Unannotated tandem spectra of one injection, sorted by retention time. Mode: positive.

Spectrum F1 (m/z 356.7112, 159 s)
large: 153.1033; 229.1549; 240.1493 | medium: 86.0949; 120.0854; 141.1045; 155.1043; 169.1034; 181.1003; 183.1283; 195.1219; 197.1060; 199.1457; 199.1771; 217.1444; 230.1585; 263.1455; 277.1606; 292.1767; 320.1773 | small: 223.1285; 300.1711

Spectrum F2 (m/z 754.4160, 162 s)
large: 199.1076; 217.1342; 227.1032; 344.1823; 544.2802; 588.3038; 589.3048; 754.4168 | medium: 120.0818; 141.1017; 143.1178; 171.1126; 181.0966; 183.1140; 183.1512; 229.1188; 245.1294; 268.1658; 345.1842; 415.2363; 491.2517; 545.2813

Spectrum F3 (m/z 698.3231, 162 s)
large: 217.0827; 229.1554; 288.1197; 440.2503; 462.2335; 555.2666 | medium: 129.0651; 167.0834; 171.0761; 185.0917; 189.0893; 212.1028; 230.1564; 484.2127; 554.7650; 555.7718; 575.3137; 590.2839; 590.7845; 627.2374; 689.8121; 698.3178

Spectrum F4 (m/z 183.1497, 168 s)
large: 141.9626; 156.1402; 161.1077; 183.1506 | medium: 90.9469; 112.1045; 113.9698; 120.0092; 124.0403; 138.0732; 140.0031; 140.9598; 143.0914; 143.9650; 155.1076; 159.0097; 159.9672; 166.9998; 168.0789; 173.1848; 174.9800; 177.9760

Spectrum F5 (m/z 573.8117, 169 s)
large: 183.1494; 244.1367; 474.7414; 475.2446; 572.3053 | medium: 86.0579; 130.0509; 155.0810; 165.0528; 203.0390; 211.1392; 237.0613; 241.1181; 257.1080; 317.0376; 360.1949; 361.1876; 364.2328; 377.9735; 398.7021; 433.2077; 466.3307

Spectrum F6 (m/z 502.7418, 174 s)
large: 120.0800; 429.2129; 502.7437 | medium: 156.0357; 180.1089; 260.1249; 380.6885; 429.7090; 474.2016; 493.7297 | small: 103.0531; 169.1348; 191.0932; 207.0312; 239.0847; 263.1366; 288.1486; 394.1610; 430.2096; 473.7404; 474.2371; 480.7176

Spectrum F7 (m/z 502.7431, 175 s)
large: 120.0823; 429.2076; 502.7415 | medium: 86.0977; 225.0960; 252.1073; 270.1160; 287.1759; 396.7061; 429.7040; 480.7302; 481.2311; 493.7302 | small: 131.0519; 282.1142; 340.1212; 360.1989; 380.6686; 420.2008; 421.2130; 482.7245; 501.1437

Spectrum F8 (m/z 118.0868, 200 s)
large: 118.0848 | medium: 76.9347

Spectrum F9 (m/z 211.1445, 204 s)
large: 211.1461 | medium: 86.0978; 97.0799; 98.9737; 166.1266; 170.0394; 181.0474; 183.1475; 191.0252; 196.9810 | small: 86.9609; 180.9117

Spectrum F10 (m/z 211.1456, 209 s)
large: 211.1471 | medium: 84.9620; 86.0979; 86.9752; 98.0600; 138.1269; 154.1638; 155.1574; 159.0292; 163.0232; 176.0316; 183.1461 | small: 150.0823; 154.0715

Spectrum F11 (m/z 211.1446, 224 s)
large: 211.1456 | medium: 86.0958; 98.0622; 99.9893; 114.0890; 138.1201; 140.1433; 154.0741; 155.0888; 169.0166; 183.1495 | small: 127.0848; 129.0691

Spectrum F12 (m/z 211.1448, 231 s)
large: 211.1463 | medium: 84.9616; 86.0959; 98.0607; 109.0628; 116.9856; 131.9286; 136.9651; 138.1274; 139.1203; 150.0827; 155.1549; 159.0209; 166.1401; 201.0879; 207.0544 | small: 201.9976

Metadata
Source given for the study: Homo sapiens
Acquired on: maXis
Run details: setting: aerobic; extract: SPE, 100% methanol elution; medium: brain heart infusion broth; material: culture supernatant; strain: Proteus mirabilis WGLW6; method: C18 reverse phase, positive ESI, maXis Impact HD
Study: HMP cultures full set
MassIVE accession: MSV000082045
